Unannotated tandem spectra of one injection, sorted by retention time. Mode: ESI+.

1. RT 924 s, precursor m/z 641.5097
147.1193 4
209.0750 4
247.1723 4
257.2210 6
323.2549 7
341.2489 9
342.2495 5
641.5118 100

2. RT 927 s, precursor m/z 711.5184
495.2645 100
496.2658 55
551.3280 99
552.3311 57
599.5020 29
607.3911 67
608.3912 34
663.4519 36
664.4571 26
711.5210 22

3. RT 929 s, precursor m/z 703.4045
321.2354 20
401.2674 52
402.2697 38
573.4826 47
671.3840 100
672.3920 48
700.5288 28
701.4294 20
701.5314 44
703.4020 76

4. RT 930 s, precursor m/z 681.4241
439.2001 20
481.2112 23
495.2662 100
496.2709 28
513.2376 50
537.2756 26
551.3281 95
552.3301 31
569.3035 34
607.3893 57

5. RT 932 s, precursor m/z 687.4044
685.4343 100

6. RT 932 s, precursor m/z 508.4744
208.2049 100
209.2090 31
224.2349 24
226.2170 8
227.2162 6
236.2378 67
237.2422 16
256.2656 7
270.2821 6
341.1579 6

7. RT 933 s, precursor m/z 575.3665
209.0539 79
210.0575 10
242.2480 7
334.2405 37
335.2488 8
352.2458 11
353.2513 7
475.3492 100
476.3548 36
477.3528 6

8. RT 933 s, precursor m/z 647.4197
379.3047 5
423.1700 12
430.3800 7
476.3520 4
479.2329 21
480.2372 8
535.2991 12
591.3584 5
592.3632 4
647.4201 100

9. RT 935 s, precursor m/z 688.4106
573.4863 4
685.4346 100
686.4388 80
688.4190 12

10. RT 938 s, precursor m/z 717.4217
402.2904 13
416.3177 12
497.2779 16
669.4034 82
670.4053 39
671.4104 13
687.4240 18
702.4007 100
703.4050 41
715.5479 10

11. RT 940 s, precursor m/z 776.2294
223.0652 28
285.0103 33
299.0606 52
300.0595 19
355.0700 100
356.0693 27
357.0677 18
359.0257 40
360.0327 17
371.1001 30

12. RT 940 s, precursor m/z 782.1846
184.0724 10
225.0620 8
299.0820 6
300.0661 6
301.0572 7
355.0709 9
356.0692 14
357.0705 20
361.0320 9
782.1887 100

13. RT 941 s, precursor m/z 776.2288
223.0633 28
281.0503 13
285.0104 33
299.0620 49
355.0701 100
356.0692 27
357.0674 16
359.0281 42
371.1007 23
429.0865 15

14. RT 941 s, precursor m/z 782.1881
223.0645 7
299.0595 6
301.0628 5
355.0703 10
356.0716 14
357.0689 15
358.0702 7
361.0254 7
373.0980 7
782.1871 100

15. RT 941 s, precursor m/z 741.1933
149.0436 20
167.0562 30
225.0438 23
239.0941 33
281.0509 36
299.0611 100
300.0658 25
355.0706 21
359.0283 44
739.5503 34

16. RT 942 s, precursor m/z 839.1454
125.0985 5
293.1665 5
755.5806 5
781.0950 9
781.1859 100
782.1853 46
783.1888 42
784.1834 14
785.1941 5
795.5438 5

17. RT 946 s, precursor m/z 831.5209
195.1009 4
199.1205 4
278.2269 5
437.2644 10
447.2937 4
795.5530 100
796.5578 48
797.5598 13
829.6008 8
831.5129 16

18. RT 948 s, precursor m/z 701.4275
95.0824 3
211.0957 2
355.0692 2
417.2633 3
573.4906 5
643.5132 5
644.5274 2
671.3846 5
699.5455 4
701.4309 100

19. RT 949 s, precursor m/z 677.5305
377.2680 100
378.2735 21
493.2518 30
495.2630 21
549.3145 34
551.3231 23
605.3762 26
606.3679 16
661.4429 17
677.5334 88

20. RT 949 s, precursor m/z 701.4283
177.0887 1
417.2564 2
573.4833 2
643.5266 1
645.3544 1
671.3807 1
685.3931 1
699.4206 1
699.5212 1
701.4295 100

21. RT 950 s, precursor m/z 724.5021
495.2635 13
549.3163 8
551.3226 11
605.3718 9
606.3830 7
607.3869 6
661.4400 11
663.4498 7
685.4357 100
686.4387 28

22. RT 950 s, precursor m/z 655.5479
95.0485 5
113.0584 18
119.0882 3
277.2529 100
278.2549 19
295.2126 3
295.2615 56
296.2664 6

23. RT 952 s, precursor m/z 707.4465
134.9813 97
495.2663 89
551.3263 77
573.4891 56
574.4905 32
595.4682 100
596.4774 32
607.3904 66
608.3884 36
663.4552 42

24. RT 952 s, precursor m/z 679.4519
377.2650 100
401.2641 32
439.2021 31
493.2501 44
495.2647 56
511.2591 48
549.3068 31
567.3210 37
605.3790 36
677.5357 54

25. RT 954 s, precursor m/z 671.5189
123.0418 7
175.1402 8
278.2559 7
309.2385 16
414.3066 8
445.2885 6
611.5001 7
669.3392 6
669.5034 8
671.5189 100

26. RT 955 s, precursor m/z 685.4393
81.0671 1
133.1026 1
261.2190 2
304.2711 1
313.2878 1
335.2623 1
573.4879 6
574.4954 3
575.5029 1
685.4346 100

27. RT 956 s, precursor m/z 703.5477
403.2824 23
404.2843 5
573.4863 5
595.4691 8
701.4289 100
701.5479 3
703.5405 14

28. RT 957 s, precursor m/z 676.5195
321.2373 56
377.2657 100
378.2641 20
401.2651 35
495.2696 23
511.2578 27
549.3152 20
673.3856 43
674.3920 24
676.5197 45

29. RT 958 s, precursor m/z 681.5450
401.2659 35
403.2821 28
495.2633 45
496.2632 21
511.2599 24
551.3251 48
573.4866 32
607.3936 30
679.5272 56
681.5374 100

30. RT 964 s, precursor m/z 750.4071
148.9988 17
451.2246 7
647.4281 7
693.3452 8
709.3809 100
710.3926 50
711.2800 10
711.3785 52
712.3810 23
748.4714 10

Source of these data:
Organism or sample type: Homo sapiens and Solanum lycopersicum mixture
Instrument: maXis
Preparation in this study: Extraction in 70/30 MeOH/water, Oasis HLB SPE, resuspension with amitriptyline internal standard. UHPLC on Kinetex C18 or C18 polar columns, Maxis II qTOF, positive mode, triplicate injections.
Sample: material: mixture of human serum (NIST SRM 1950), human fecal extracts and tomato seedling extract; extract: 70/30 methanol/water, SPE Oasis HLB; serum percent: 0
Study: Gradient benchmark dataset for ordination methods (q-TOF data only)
